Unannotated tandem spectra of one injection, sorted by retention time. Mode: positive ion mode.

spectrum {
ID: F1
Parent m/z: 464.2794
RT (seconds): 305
m/z (Th)	I
116.0670	0.07
117.0715	0.12
167.8897	0.05
183.1357	0.05
197.1014	0.05
208.0866	0.05
208.1322	0.05
213.0949	0.06
224.1185	0.05
224.1575	0.05
228.9438	0.05
231.0919	0.10
244.1152	0.12
245.1146	0.12
251.1088	0.05
265.1609	1.00
265.3329	0.06
266.1316	0.05
266.1599	0.15
281.1306	0.08
331.0300	0.05
343.2050	0.44
344.2056	0.13
365.1523	0.05
409.1279	0.06
443.1704	0.05
452.8334	0.05
461.2590	0.08
}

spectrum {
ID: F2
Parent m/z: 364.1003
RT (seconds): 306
m/z (Th)	I
107.0820	0.15
137.0652	0.14
155.0716	0.14
158.0939	0.18
167.0879	0.52
170.0712	0.11
182.8849	0.10
183.0789	0.11
195.0782	0.11
195.1021	0.10
198.0672	0.17
209.1032	0.14
213.0920	1.00
214.1008	0.18
228.1845	0.12
239.1814	0.14
258.1943	0.16
260.1670	0.15
284.1888	0.10
285.0167	0.12
285.1801	0.10
289.1107	0.11
289.2384	0.09
292.3521	0.10
305.0830	0.11
319.1989	0.12
328.2578	0.11
346.1759	0.12
}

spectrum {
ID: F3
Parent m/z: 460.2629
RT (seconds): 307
m/z (Th)	I
107.0489	0.07
119.0464	0.07
121.0782	0.07
122.0704	0.06
125.0983	0.08
133.0636	0.07
159.0744	0.08
159.1142	0.06
209.0797	0.09
225.0974	0.07
229.1057	0.07
243.0994	0.08
244.1115	1.00
244.1792	0.07
245.1133	0.19
262.2240	0.07
296.2556	0.10
299.2096	0.07
326.1723	0.06
326.2042	0.06
332.1175	0.10
360.1750	0.55
361.1749	0.14
378.3406	0.06
391.1842	0.07
393.2025	0.10
439.1956	0.06
460.2580	0.06
}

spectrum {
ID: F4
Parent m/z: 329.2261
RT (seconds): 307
m/z (Th)	I
104.0732	0.14
107.0895	0.20
119.0814	0.09
126.0249	0.12
130.0649	0.15
141.0790	0.10
163.0440	0.14
163.1078	0.11
167.0385	0.15
168.1352	0.13
172.1181	0.08
175.1060	0.12
176.1026	0.15
188.0683	0.12
197.8882	0.11
219.1780	0.09
244.0473	0.09
246.1306	1.00
247.1306	0.17
248.1455	0.50
248.1910	0.10
259.2179	0.12
267.0757	0.09
270.0307	0.11
281.1847	0.14
285.1143	0.07
315.1122	0.09
329.2286	0.86
}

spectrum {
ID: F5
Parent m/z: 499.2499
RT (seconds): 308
m/z (Th)	I
109.1034	0.04
147.1164	0.05
156.0654	0.04
169.1015	0.04
199.1411	0.05
214.1236	0.03
240.1434	0.05
245.1374	0.07
279.0024	0.04
292.1190	0.04
335.1414	0.04
339.1792	0.05
347.1550	0.06
350.2080	0.06
371.0744	0.04
383.1493	0.04
394.1389	0.05
396.1387	0.05
417.8815	0.04
424.1753	0.06
429.2207	0.05
447.1523	0.05
448.2286	0.05
464.2117	0.06
465.1217	0.04
466.2495	0.04
482.3034	0.06
499.2505	1.00
}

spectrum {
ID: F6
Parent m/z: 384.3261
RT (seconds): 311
m/z (Th)	I
95.0860	0.14
105.0325	0.09
105.0647	0.09
117.0706	0.18
119.0462	0.09
120.0880	0.09
129.0713	0.13
131.0848	0.27
132.0435	0.09
143.0805	0.17
145.1027	0.15
146.0715	0.09
147.1167	0.11
169.0774	0.09
171.1180	0.10
177.1329	0.11
184.0967	0.09
197.1054	0.10
202.1384	0.13
223.0372	0.09
240.0486	0.10
257.1878	0.09
259.1373	0.10
278.9367	0.10
280.2095	0.11
283.1845	0.09
323.2191	0.15
384.3286	1.00
}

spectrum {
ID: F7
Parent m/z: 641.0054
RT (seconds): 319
m/z (Th)	I
109.0128	0.27
141.0614	0.20
199.1486	0.16
239.1512	0.18
250.1836	0.17
251.1563	0.20
256.1286	0.19
274.1354	0.27
280.9834	0.18
289.1238	0.17
337.9974	0.24
351.1972	0.22
375.1841	0.18
399.0078	0.16
407.1727	0.18
413.1112	0.16
428.1835	0.19
451.1156	0.16
455.9665	0.18
462.2694	0.20
475.9780	0.17
483.0831	0.28
554.1893	0.24
557.2205	0.19
571.0142	0.20
602.0245	1.00
610.2690	0.19
639.3259	0.18
}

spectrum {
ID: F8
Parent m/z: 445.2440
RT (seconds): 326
m/z (Th)	I
95.0710	0.09
111.0426	0.35
112.0251	0.06
129.0532	0.08
132.0785	0.08
147.0811	0.08
155.0488	0.15
155.0720	1.00
166.0795	0.08
173.0790	0.56
175.0700	0.06
185.0395	0.06
191.0967	0.06
205.0980	0.09
217.1057	0.63
219.1246	0.06
224.1575	0.08
255.1582	0.10
270.1196	0.07
273.1582	0.06
278.1143	0.06
293.0766	0.07
308.1673	0.08
343.2261	0.06
353.1963	0.07
401.2289	0.06
427.1395	0.07
445.2381	0.37
}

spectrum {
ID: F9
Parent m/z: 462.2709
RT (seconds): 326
m/z (Th)	I
104.0611	0.17
111.0420	0.50
113.0633	0.17
117.0628	0.13
119.0813	0.26
129.0555	0.61
146.0817	0.13
151.0303	0.15
155.0704	0.46
173.0803	1.00
187.1183	0.13
201.9114	0.13
211.1352	0.16
217.1117	0.32
244.1146	0.68
245.1112	0.30
255.1600	0.49
269.9925	0.17
345.1537	0.24
360.1333	0.27
360.1737	0.15
360.1943	0.21
361.1731	0.14
379.2032	0.13
401.2189	0.13
445.2427	0.56
446.2505	0.14
460.2252	0.16
}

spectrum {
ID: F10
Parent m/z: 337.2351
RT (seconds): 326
m/z (Th)	I
129.0539	0.12
137.1001	0.11
159.1267	0.08
163.1716	0.11
165.0912	0.07
167.0727	0.15
168.9979	0.12
189.1253	0.13
209.9807	0.07
213.0740	0.10
226.1466	0.06
237.2321	0.07
241.0809	0.10
247.1160	0.09
253.1954	0.10
254.1958	0.09
255.1923	0.08
256.2673	0.08
276.1323	0.11
291.1743	0.07
295.1530	0.11
302.2171	0.09
304.2120	0.10
320.2313	0.08
323.1425	0.12
332.2292	0.10
335.2589	0.06
337.2331	1.00
}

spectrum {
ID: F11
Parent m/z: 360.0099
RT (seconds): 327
m/z (Th)	I
151.1073	0.49
155.0726	0.33
160.0935	0.64
163.0555	0.35
183.0413	0.17
194.1068	0.42
205.0953	0.53
216.1199	0.36
225.1674	0.35
229.1036	1.00
231.0838	0.36
232.0846	0.29
245.0971	0.75
275.1633	0.43
276.1639	0.32
279.1823	0.38
283.0618	0.47
284.8776	0.35
287.0356	0.47
290.1606	0.41
314.1372	0.41
328.1016	0.21
341.1342	0.19
342.2457	0.28
343.2137	0.33
357.3524	0.29
358.2269	0.36
358.2744	0.26
}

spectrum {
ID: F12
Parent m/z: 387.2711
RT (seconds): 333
m/z (Th)	I
106.0722	0.08
144.0684	0.06
161.0447	0.09
167.0860	0.10
169.0982	0.13
183.1103	0.09
188.7925	0.06
193.2017	0.06
205.1200	0.08
209.1183	0.06
225.0483	0.07
225.0812	0.06
231.0807	0.07
246.9884	0.07
257.0638	0.10
262.0767	0.07
265.1600	0.49
266.1599	0.29
279.0826	0.10
307.2234	0.09
313.1816	0.06
327.1240	0.07
330.9611	0.09
343.2047	0.18
355.1523	0.06
357.1646	0.11
370.2177	0.06
387.2743	1.00
}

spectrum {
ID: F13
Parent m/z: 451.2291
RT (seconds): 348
m/z (Th)	I
100.1137	0.02
101.1255	0.02
137.0328	0.02
147.1114	0.03
161.1423	0.02
167.9889	0.02
168.0049	0.02
175.1163	0.02
178.0562	0.02
179.9984	0.02
185.1357	0.02
188.1204	0.02
191.1493	0.05
203.1408	0.10
213.0499	0.02
230.0263	0.02
273.1155	0.02
283.1704	0.02
296.0019	0.02
297.1811	0.03
335.1121	0.02
353.2465	0.95
353.3317	0.02
354.2484	0.19
359.0984	0.02
406.1581	0.03
421.1329	0.02
451.2299	1.00
}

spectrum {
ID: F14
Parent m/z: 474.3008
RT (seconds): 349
m/z (Th)	I
105.0676	0.07
120.0864	0.07
142.0829	0.08
142.1182	0.06
145.9807	0.07
164.1397	0.07
180.0773	0.09
219.1857	0.06
257.1179	0.09
262.1133	0.08
265.1577	1.00
266.1616	0.12
272.2051	0.07
299.2688	0.07
342.0918	0.09
343.2069	0.36
344.2047	0.09
351.1294	0.14
370.1483	0.08
387.1530	0.19
388.1586	0.12
392.1573	0.07
405.1606	0.46
406.1671	0.13
423.1633	0.15
423.1925	0.10
431.1552	0.07
455.2829	0.08
}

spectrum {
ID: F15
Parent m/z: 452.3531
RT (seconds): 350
m/z (Th)	I
100.1153	0.03
109.0997	0.02
121.0679	0.03
140.9917	0.03
159.0905	0.03
161.0971	0.04
162.1008	0.03
172.1193	0.03
178.0963	0.02
181.1125	0.03
184.0936	0.02
184.1406	0.03
188.1197	0.05
191.1407	0.11
192.1462	0.03
194.0699	0.03
203.1433	0.11
222.9694	0.02
235.0556	0.03
258.1814	0.03
297.1855	0.03
298.1905	0.03
337.1387	0.03
349.0762	0.02
353.2491	1.00
354.2489	0.38
355.2608	0.05
405.1464	0.03
}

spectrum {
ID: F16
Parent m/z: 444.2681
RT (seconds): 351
m/z (Th)	I
97.0697	0.03
102.0854	0.03
130.0559	0.03
131.0845	0.04
133.0726	0.03
136.9209	0.03
172.9403	0.04
187.1179	0.03
208.9630	0.02
231.1122	0.03
242.2918	0.03
244.1094	0.05
246.1330	0.04
247.1342	0.03
261.1236	0.03
281.1968	0.06
288.2458	0.02
315.1935	0.03
319.1162	0.03
340.1752	0.04
362.1904	1.00
363.1980	0.19
364.1987	0.06
364.6980	0.03
374.2185	0.03
387.1891	0.03
409.1736	0.03
444.2670	0.23
}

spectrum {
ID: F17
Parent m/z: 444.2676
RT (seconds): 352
m/z (Th)	I
116.0701	0.03
126.0570	0.03
136.9251	0.03
155.0704	0.03
161.1335	0.03
193.1025	0.03
218.0898	0.03
231.1131	0.04
232.1069	0.03
239.0714	0.03
244.1057	0.03
245.1082	0.03
246.1199	0.06
253.1642	0.03
259.1290	0.03
281.1961	0.06
282.1564	0.03
291.1616	0.03
316.1957	0.03
345.1295	0.03
359.1463	0.03
362.1885	1.00
363.0939	0.03
363.1963	0.42
364.1906	0.06
377.2144	0.03
389.0132	0.03
444.2704	0.33
}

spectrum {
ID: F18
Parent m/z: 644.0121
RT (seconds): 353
m/z (Th)	I
147.0784	0.21
155.1413	0.24
159.1163	0.33
213.0864	0.19
222.0836	0.20
228.2000	0.18
231.1699	0.31
238.1810	1.00
239.1820	0.19
256.1335	0.43
256.1910	0.74
274.1386	0.33
297.2183	0.58
299.2193	0.24
307.2037	0.43
308.2028	0.38
325.2159	0.24
366.2447	0.36
370.2785	0.24
376.2246	0.70
377.2272	0.19
394.2424	0.37
395.2275	0.19
405.2438	0.25
412.2437	0.51
413.2495	0.19
511.3052	0.21
602.0334	0.29
}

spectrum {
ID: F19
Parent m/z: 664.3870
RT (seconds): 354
m/z (Th)	I
115.0743	0.06
116.0489	0.05
137.0634	0.05
167.0823	0.04
230.1119	0.04
248.1542	0.04
273.2303	0.04
293.2037	0.05
314.1329	0.05
391.0324	0.04
394.1819	0.05
399.1735	0.04
415.9711	0.04
477.9862	0.05
497.1128	0.04
505.3016	0.06
519.0208	0.04
540.0181	0.04
551.2679	0.04
551.3133	0.09
558.0196	0.05
574.1672	0.04
622.0296	1.00
623.0052	0.05
623.0391	0.10
624.0324	0.04
647.4570	0.04
664.3870	0.48
}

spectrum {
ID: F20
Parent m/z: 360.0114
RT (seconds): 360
m/z (Th)	I
102.0451	0.67
112.0489	0.90
117.0745	0.76
130.0624	0.82
142.0860	0.73
145.0603	0.58
151.1486	0.83
157.0714	0.69
191.1454	0.51
192.0780	0.52
202.0797	0.54
204.0902	0.56
218.1063	0.60
229.1011	0.88
237.1690	0.55
246.0948	0.96
255.1170	0.61
268.0787	0.69
269.0900	0.57
314.1022	0.53
314.3004	0.94
322.3041	0.51
329.2625	0.51
332.1636	0.51
341.2545	0.73
342.1472	0.86
357.1949	0.78
358.1979	1.00
}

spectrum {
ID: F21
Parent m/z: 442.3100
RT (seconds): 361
m/z (Th)	I
107.0944	0.01
131.0865	0.01
153.0326	0.01
156.9375	0.01
164.0690	0.01
171.8046	0.01
181.1008	0.02
183.1144	0.01
187.1195	0.04
195.1227	0.02
210.1021	0.02
223.1114	0.02
233.1054	0.01
250.1353	0.03
264.1111	0.01
265.1210	0.02
265.1588	1.00
266.1344	0.02
266.1636	0.19
267.1668	0.02
343.2082	0.56
344.2094	0.12
345.2122	0.01
360.1780	0.02
362.1909	0.15
363.1924	0.03
380.2465	0.02
423.0187	0.01
}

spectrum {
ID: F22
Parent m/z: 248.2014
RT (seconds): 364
m/z (Th)	I
105.0339	0.30
105.0766	0.19
122.0593	0.20
123.0651	0.09
124.0855	0.10
129.0732	0.09
155.0612	0.10
155.0837	0.12
161.0760	0.08
161.9747	0.09
165.0669	0.11
167.0850	0.11
178.0779	0.10
191.0814	0.08
193.0955	0.08
201.0297	0.08
201.1047	0.08
202.0837	0.14
203.0769	0.08
205.1004	0.14
206.1151	0.18
208.1174	0.12
216.0744	0.09
217.1056	0.45
219.1162	0.19
228.0912	0.14
231.0699	0.11
232.1265	1.00
}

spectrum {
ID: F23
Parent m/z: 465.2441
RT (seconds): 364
m/z (Th)	I
112.0278	0.20
122.1058	0.15
133.0820	0.21
156.0827	0.16
199.0840	0.10
205.0685	0.16
207.1183	0.18
209.1623	0.11
212.1600	0.14
213.1591	0.13
214.1239	0.12
215.1777	0.15
227.1485	0.21
231.2117	0.12
266.9898	0.16
275.2616	0.12
295.0305	0.11
311.2062	0.13
319.0560	0.16
337.0533	0.11
360.1017	0.17
378.1866	0.17
416.2120	0.13
457.0725	0.18
463.2075	0.21
463.2527	0.12
463.2990	0.15
465.2474	1.00
}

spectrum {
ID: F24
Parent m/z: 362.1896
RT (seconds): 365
m/z (Th)	I
117.0699	0.16
118.0757	0.03
119.0871	0.02
129.0805	0.02
142.0612	0.02
159.0970	0.02
203.1806	0.02
208.0568	0.02
223.1088	0.02
228.0965	0.02
228.1125	0.02
229.1151	0.02
231.1113	0.05
232.1116	0.02
234.0263	0.02
243.0982	0.03
244.1114	0.08
245.1190	0.02
246.1254	0.09
247.1369	0.02
256.1111	0.02
258.1029	0.02
263.0690	0.02
266.1115	0.02
270.1333	0.02
314.9233	0.02
319.2117	0.02
362.1901	1.00
}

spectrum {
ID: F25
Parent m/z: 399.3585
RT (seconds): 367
m/z (Th)	I
97.9940	0.12
119.0864	0.12
130.0887	1.00
131.0941	0.18
133.9717	0.13
147.1098	0.13
148.1111	0.13
155.0236	0.13
159.0834	0.13
182.1262	0.29
183.1016	0.13
197.1331	0.14
203.0827	0.12
224.0437	0.15
229.1172	0.12
230.1038	0.20
246.0782	0.11
249.0976	0.12
265.1667	0.12
266.1570	0.12
297.2979	0.14
298.0789	0.13
298.2344	0.13
337.3264	0.17
338.3277	0.12
354.2643	0.13
365.2346	0.15
378.2697	0.13
}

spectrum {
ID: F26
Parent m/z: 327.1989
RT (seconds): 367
m/z (Th)	I
95.0884	0.24
107.0508	0.15
113.0993	0.15
123.1256	0.11
131.0881	0.11
147.0936	0.12
149.1065	0.13
159.0089	0.17
161.0960	0.13
167.0844	1.00
171.0115	0.20
177.0871	0.18
178.0840	0.12
195.0817	0.17
205.0701	0.16
208.1190	0.37
217.0981	0.14
224.0835	0.11
225.1743	0.16
231.0760	0.12
261.0922	0.13
268.1955	0.13
268.2600	0.21
269.2801	0.11
284.1169	0.11
296.2969	0.17
300.1525	0.18
310.3169	0.27
}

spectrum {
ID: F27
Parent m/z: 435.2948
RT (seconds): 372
m/z (Th)	I
95.0740	0.16
105.0674	0.11
111.0484	0.12
116.0584	0.12
119.0888	0.16
129.0536	0.13
134.0163	0.11
155.0715	1.00
163.1318	0.12
167.9901	0.16
171.1227	0.11
173.0854	0.12
187.0119	0.14
188.1380	0.11
217.1051	0.12
218.1626	0.14
219.9464	0.15
228.1170	0.13
229.1073	0.18
233.1895	0.12
259.0791	0.12
261.1295	0.15
270.1018	0.14
274.2436	0.21
285.0884	0.14
286.1724	0.14
317.1911	0.13
353.2097	0.11
}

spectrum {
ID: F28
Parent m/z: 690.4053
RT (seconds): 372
m/z (Th)	I
118.0746	0.05
149.0995	0.05
177.1275	0.05
193.1140	0.07
237.1178	0.05
265.1654	0.06
275.1542	0.07
278.2156	0.05
280.0122	0.08
303.0869	0.06
319.2275	0.08
322.1463	0.05
325.3372	0.06
332.1375	0.06
351.1510	0.05
371.1638	0.10
391.2234	0.05
427.2076	0.07
454.2874	0.06
478.2698	0.07
531.2078	0.06
539.2785	0.06
559.3322	0.06
577.3184	0.19
578.3206	0.05
671.4016	0.07
672.4733	0.05
690.4047	1.00
}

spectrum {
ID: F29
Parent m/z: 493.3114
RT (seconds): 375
m/z (Th)	I
106.0482	0.06
143.0807	0.04
144.0752	0.07
153.0789	0.05
178.1061	0.04
186.0835	0.03
215.0388	0.04
226.1197	0.04
231.1165	0.04
236.1122	0.04
241.0560	0.04
243.1120	0.05
245.1005	0.05
250.1649	0.05
321.1250	0.04
322.1674	0.09
323.0419	0.05
329.1184	0.04
341.1223	0.03
351.2266	0.04
358.1240	0.04
358.3325	0.04
396.1295	0.04
401.1568	0.05
405.1700	0.04
407.1486	0.06
431.0399	0.06
493.3151	1.00
}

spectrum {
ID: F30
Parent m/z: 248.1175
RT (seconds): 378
m/z (Th)	I
111.0423	0.09
115.0503	0.07
122.0624	0.09
123.0112	0.09
133.0651	0.10
143.0517	0.22
143.1508	0.10
157.0677	0.10
159.0331	0.28
160.0317	0.09
166.9994	0.65
168.0057	0.13
175.0290	0.10
175.0636	0.09
177.0453	0.08
178.0452	0.07
185.0124	1.00
185.0400	0.12
186.0133	0.12
191.0700	0.07
193.1084	0.11
203.0230	0.36
204.0221	0.07
204.0838	0.10
220.2077	0.08
221.0324	0.20
222.0401	0.13
232.1239	0.08
}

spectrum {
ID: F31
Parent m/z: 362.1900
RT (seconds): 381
m/z (Th)	I
105.0371	0.02
117.0717	0.15
131.0463	0.02
135.0867	0.02
155.0887	0.02
163.0571	0.02
172.0584	0.02
189.1635	0.02
199.0805	0.02
217.0921	0.03
218.0956	0.03
219.0817	0.02
228.0861	0.02
230.0979	0.02
232.1156	0.02
243.1065	0.04
244.1116	0.11
245.1173	0.04
245.1481	0.02
246.1285	0.14
256.1110	0.02
257.1199	0.02
270.1196	0.02
270.1467	0.02
284.1363	0.03
343.1950	0.02
360.2354	0.02
362.1896	1.00
}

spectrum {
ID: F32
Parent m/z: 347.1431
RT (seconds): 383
m/z (Th)	I
113.0594	0.20
114.0623	0.18
115.0527	0.24
145.1009	0.19
159.0821	0.17
215.0847	0.19
216.0860	0.26
229.1044	0.50
231.0815	0.34
232.0836	0.37
241.0973	0.50
253.0998	0.43
253.1984	0.35
254.1092	0.19
255.0772	0.43
256.0851	0.56
269.0935	0.33
270.0990	0.18
303.1125	0.32
305.1448	0.17
318.0973	0.19
319.1432	0.25
329.1418	0.24
331.1102	0.30
332.1219	0.83
333.1159	0.37
345.1246	0.47
347.1437	1.00
}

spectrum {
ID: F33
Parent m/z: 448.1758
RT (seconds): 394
m/z (Th)	I
119.0527	0.04
138.9829	0.05
156.0221	0.04
161.1342	0.04
165.0477	0.05
169.9907	0.04
176.0235	0.04
189.0714	0.04
197.1274	0.04
199.1145	0.04
209.1013	0.05
232.0376	0.08
233.1017	0.05
249.1736	0.04
263.0833	0.06
268.0560	0.04
273.1531	0.04
274.0783	0.07
290.1690	0.05
306.1501	0.05
348.2666	0.04
359.2416	0.05
387.1350	0.04
401.6831	0.05
404.1851	1.00
405.1922	0.13
406.1702	0.06
448.1724	0.23
}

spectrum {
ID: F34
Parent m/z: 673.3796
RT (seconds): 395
m/z (Th)	I
101.0671	0.18
111.0662	0.18
129.0550	0.44
155.0704	1.00
173.0829	0.90
193.1570	0.16
211.1315	0.46
221.1267	0.16
246.1014	0.16
255.1590	0.45
256.1624	0.16
258.2383	0.18
273.1758	0.27
273.2180	0.18
288.0347	0.24
315.1472	0.18
339.1450	0.17
397.0978	0.20
401.2139	0.57
404.2534	0.21
405.1789	0.20
445.2369	0.26
448.1810	0.41
477.0591	0.21
543.1921	0.19
599.2591	0.18
652.3932	0.18
673.3712	0.35
}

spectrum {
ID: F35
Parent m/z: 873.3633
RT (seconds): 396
m/z (Th)	I
404.1888	0.15
405.1910	0.03
406.1937	0.01
448.1761	1.00
449.1794	0.23
450.1726	0.07
}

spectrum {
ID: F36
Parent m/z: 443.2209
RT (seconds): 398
m/z (Th)	I
109.0605	0.18
119.0615	0.11
127.1468	0.12
128.9585	0.10
155.0175	1.00
157.0111	0.09
177.1654	0.08
184.0447	0.24
191.1038	0.08
199.1613	0.09
203.0920	0.10
208.1296	0.12
210.0655	0.11
224.1423	0.12
228.0723	0.24
247.1722	0.11
248.1887	0.08
272.0549	0.45
283.0888	0.11
301.1592	0.09
311.1489	0.09
343.0498	0.09
343.1431	0.19
382.2007	0.38
384.1804	0.10
398.3060	0.08
427.3531	0.09
441.3122	0.09
}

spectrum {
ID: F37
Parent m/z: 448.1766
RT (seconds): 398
m/z (Th)	I
105.0727	0.02
119.0397	0.02
131.0887	0.02
137.0549	0.02
162.0120	0.01
167.0809	0.01
171.0619	0.02
173.1315	0.05
174.1307	0.02
179.0145	0.04
183.9889	0.02
185.1274	0.02
191.1428	0.02
194.0800	0.02
198.1066	0.02
230.1184	0.02
232.0388	0.09
255.2094	0.02
258.1420	0.01
319.2162	0.01
327.2262	0.01
402.2821	0.02
404.1865	0.69
405.1881	0.16
406.1927	0.06
412.2841	0.02
446.4039	0.02
448.1748	1.00
}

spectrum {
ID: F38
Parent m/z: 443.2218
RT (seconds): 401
m/z (Th)	I
105.0727	0.17
109.0628	0.22
119.0596	0.31
134.0648	0.16
147.1201	0.15
148.0889	0.12
155.0175	1.00
183.1324	0.14
210.0609	0.12
215.0661	0.18
217.1047	0.15
228.0678	0.15
231.0632	0.14
249.1039	0.12
250.1011	0.15
251.1038	0.13
272.0607	0.89
273.0636	0.18
277.1973	0.13
289.1679	0.13
301.2958	0.12
332.0833	0.18
361.1597	0.13
375.9953	0.13
382.2041	0.36
385.2586	0.12
434.2155	0.25
441.2592	0.12
}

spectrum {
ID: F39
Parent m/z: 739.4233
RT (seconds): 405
m/z (Th)	I
115.0908	0.05
122.0594	0.05
140.8931	0.02
149.1344	0.02
170.0815	0.03
207.1215	0.03
219.1111	0.04
222.1424	0.03
241.1335	0.03
249.0632	0.05
297.2383	0.03
301.0652	0.02
317.1544	0.03
363.1807	0.03
395.2054	0.02
405.7090	0.03
413.2520	0.03
419.1335	0.02
438.1374	0.02
448.1261	0.03
448.1758	0.16
449.1756	0.04
454.7119	0.02
467.3883	0.04
497.1736	0.02
514.3348	0.02
677.3563	0.03
739.4263	1.00
}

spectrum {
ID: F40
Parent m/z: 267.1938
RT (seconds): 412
m/z (Th)	I
105.0689	0.30
110.0554	0.17
131.0876	0.17
138.0925	0.41
142.1211	0.11
143.0759	0.19
146.1025	0.14
157.0993	0.14
159.1181	0.11
162.0176	0.13
169.1037	0.13
171.1192	0.30
186.1887	1.00
187.0941	0.19
196.9117	0.13
198.9561	0.05
201.0147	0.17
203.1467	0.18
211.1512	0.16
213.1254	0.14
221.1491	0.17
225.1660	0.11
226.1467	0.18
265.2127	0.14
}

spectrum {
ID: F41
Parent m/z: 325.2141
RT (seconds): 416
m/z (Th)	I
110.0627	0.48
111.0434	0.39
113.0589	0.38
123.1132	0.42
136.1198	0.43
137.1314	0.33
141.1245	0.44
150.1388	0.44
153.0556	0.42
161.1132	0.36
161.1275	0.34
186.0622	0.34
186.2220	0.52
195.1033	0.33
201.0872	0.33
209.1359	0.48
210.1255	0.49
213.1276	0.41
221.0902	0.33
229.1483	0.41
256.1167	0.48
265.1645	0.40
271.1657	0.39
277.2014	0.39
308.1664	0.54
308.2249	0.42
323.2141	0.32
325.2172	1.00
}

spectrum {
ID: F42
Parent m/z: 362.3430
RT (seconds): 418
m/z (Th)	I
97.1009	0.80
98.1017	0.67
100.1091	0.59
109.1034	0.89
117.0685	0.63
121.0692	0.59
121.1026	0.77
123.1140	0.55
128.1081	0.73
133.1025	0.80
137.1312	0.73
143.0825	0.54
145.0641	0.50
159.1218	0.49
169.0952	0.49
208.1728	0.58
229.0974	0.65
241.1016	0.60
245.0954	0.58
245.2300	1.00
247.1489	0.75
248.1493	0.48
263.2408	0.89
264.2251	0.48
278.2430	0.48
280.2648	0.49
302.1943	0.66
319.2142	0.63
}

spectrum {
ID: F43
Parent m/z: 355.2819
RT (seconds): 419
m/z (Th)	I
99.0609	0.12
117.0702	0.18
127.0924	0.18
133.0621	0.13
133.0804	0.13
143.0823	0.21
145.0535	0.16
148.0256	0.16
173.0287	0.17
175.1063	0.28
178.0813	0.14
182.1146	0.12
189.0677	0.21
189.1118	0.16
193.1207	0.29
246.1099	0.20
255.1423	0.11
257.1112	0.13
279.1815	0.14
279.2114	0.20
294.1837	0.13
300.0562	0.15
317.1888	0.14
321.2126	0.13
336.3214	0.17
340.1399	0.16
353.1894	0.22
355.2786	1.00
}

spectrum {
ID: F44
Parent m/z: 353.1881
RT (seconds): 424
m/z (Th)	I
97.1019	0.34
105.0698	0.74
106.0738	0.94
115.0238	0.35
115.1031	0.34
117.0681	0.36
118.0712	0.37
119.0868	0.91
121.0938	0.75
123.1171	1.00
128.1223	0.52
131.0906	0.38
147.0814	0.45
155.1071	0.37
161.0982	0.56
165.0928	0.35
171.1146	0.41
187.1103	0.41
193.1008	0.66
203.0832	0.38
219.0791	0.38
219.1097	0.37
228.0904	0.44
235.0731	0.38
236.1593	0.36
273.1334	0.68
336.1147	0.34
350.3833	0.35
}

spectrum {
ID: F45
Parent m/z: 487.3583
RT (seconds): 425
m/z (Th)	I
99.0284	0.07
105.0725	0.11
115.0384	0.05
117.0716	0.20
119.0870	0.07
122.0574	0.07
127.1129	0.08
128.0601	0.06
133.0991	0.12
145.1039	0.07
149.0994	0.06
155.0918	0.08
168.0980	0.07
168.9991	0.06
173.1086	0.07
189.0455	0.06
207.1100	0.09
221.0701	0.06
222.1573	0.05
244.1124	0.06
256.1946	0.09
357.1261	0.06
367.1423	0.07
371.3872	0.06
393.1442	0.07
425.3573	0.07
429.2507	0.07
487.3605	1.00
}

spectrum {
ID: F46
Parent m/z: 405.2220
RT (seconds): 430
m/z (Th)	I
103.0558	0.07
105.0711	0.34
106.0705	0.08
115.0784	0.05
117.0650	0.07
137.0992	0.05
167.9899	0.09
177.0743	0.07
179.0843	0.15
194.0724	0.05
206.0971	0.05
207.0834	0.06
219.0867	0.13
223.1207	0.06
235.1153	0.05
249.0854	0.06
249.1292	0.51
250.1322	0.18
255.2336	0.06
277.0449	0.08
287.1486	0.09
309.1075	0.05
313.1229	0.05
327.1723	1.00
328.1787	0.15
335.2538	0.05
367.2014	0.05
373.9808	0.05
}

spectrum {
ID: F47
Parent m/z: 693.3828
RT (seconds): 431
m/z (Th)	I
98.9641	0.04
117.0621	0.05
119.0424	0.06
121.1043	0.05
129.0672	0.04
166.0890	0.06
204.0711	0.07
209.1569	0.04
231.1302	0.05
243.2681	0.05
251.1747	0.05
297.1032	0.07
311.2720	0.05
326.3034	0.05
329.2062	0.05
337.2663	0.04
343.2505	0.04
351.1482	0.05
374.1553	0.04
383.3304	0.04
423.1892	0.05
572.3563	0.04
596.5858	0.05
598.1804	0.05
611.3967	0.04
633.4160	0.06
690.3525	0.06
693.3837	1.00
}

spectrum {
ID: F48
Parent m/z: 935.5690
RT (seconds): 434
m/z (Th)	I
101.0591	0.10
110.1050	0.08
123.0801	0.05
159.1124	0.06
169.0143	0.06
182.0778	0.05
184.0767	0.06
214.1252	0.08
217.0512	0.08
231.1201	0.06
275.0766	0.06
310.2490	0.06
319.1844	0.07
349.0077	0.05
373.1919	0.08
405.2624	0.07
445.2325	0.09
465.0161	0.05
487.3950	0.06
519.7411	0.05
535.2267	0.08
649.2376	0.06
684.5488	0.06
785.4908	0.06
879.5632	0.06
917.4176	0.07
932.4956	0.09
935.5735	1.00
}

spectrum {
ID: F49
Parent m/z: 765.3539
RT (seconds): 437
m/z (Th)	I
117.0684	0.01
146.0982	0.01
151.0811	0.02
184.0726	0.04
230.1465	0.02
248.1508	0.02
281.1283	0.01
317.1530	0.02
334.3049	0.02
345.1019	0.02
353.1139	0.01
378.3411	0.01
380.2574	0.01
387.1999	0.01
465.3000	0.02
479.3074	0.01
518.6659	0.01
596.1934	0.01
707.2720	0.01
707.3977	1.00
707.5290	0.01
707.5651	0.01
707.6187	0.02
708.4019	0.45
709.3951	0.11
761.3373	0.02
762.3287	0.03
762.3814	0.02
}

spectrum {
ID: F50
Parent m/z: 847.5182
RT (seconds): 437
m/z (Th)	I
105.0658	0.02
129.0726	0.02
146.0770	0.02
206.1081	0.02
243.1172	0.02
253.0453	0.02
257.1551	0.01
299.2647	0.02
357.1404	0.02
362.2642	0.02
368.2611	0.02
387.1548	0.02
391.2297	0.02
394.1802	0.02
398.1826	0.01
409.3124	0.02
464.2161	0.02
471.2352	0.01
499.2941	0.02
516.2972	0.02
551.5013	0.02
554.0268	0.02
570.0290	0.02
596.2548	0.02
671.4805	0.03
844.5623	0.03
845.3593	0.02
847.5149	1.00
}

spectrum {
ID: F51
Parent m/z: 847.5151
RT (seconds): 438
m/z (Th)	I
109.1006	0.09
123.0463	0.11
141.0681	0.08
145.1013	0.07
152.1160	0.08
177.1087	0.10
191.1068	0.08
234.1262	0.08
247.1290	0.16
364.2768	0.08
387.2756	0.10
390.2463	0.08
410.1986	0.07
424.2578	0.09
457.2560	0.07
497.2897	0.07
498.2891	0.08
505.1685	0.08
517.2437	0.08
523.2797	0.08
523.4647	0.10
544.3524	0.09
589.5220	0.08
696.4559	0.08
739.4536	0.08
832.5567	0.07
844.5515	0.07
847.5124	1.00
}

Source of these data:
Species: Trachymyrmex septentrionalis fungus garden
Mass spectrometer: maXis
Preparation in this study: Fungus garden extracted with DCM:MeOH 2:1; UPLC on Kinetex 1.7 um C18 column (50x2.1 mm) with maXis Q-TOF (Bruker) ESI MS/MS.
Extract: DCM:MeOH 2:1
Method: C18 UHPLC, maXis Q-TOF ESI
Material: fungus garden
Data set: 20180213 NSF FGA metadata MassIVE
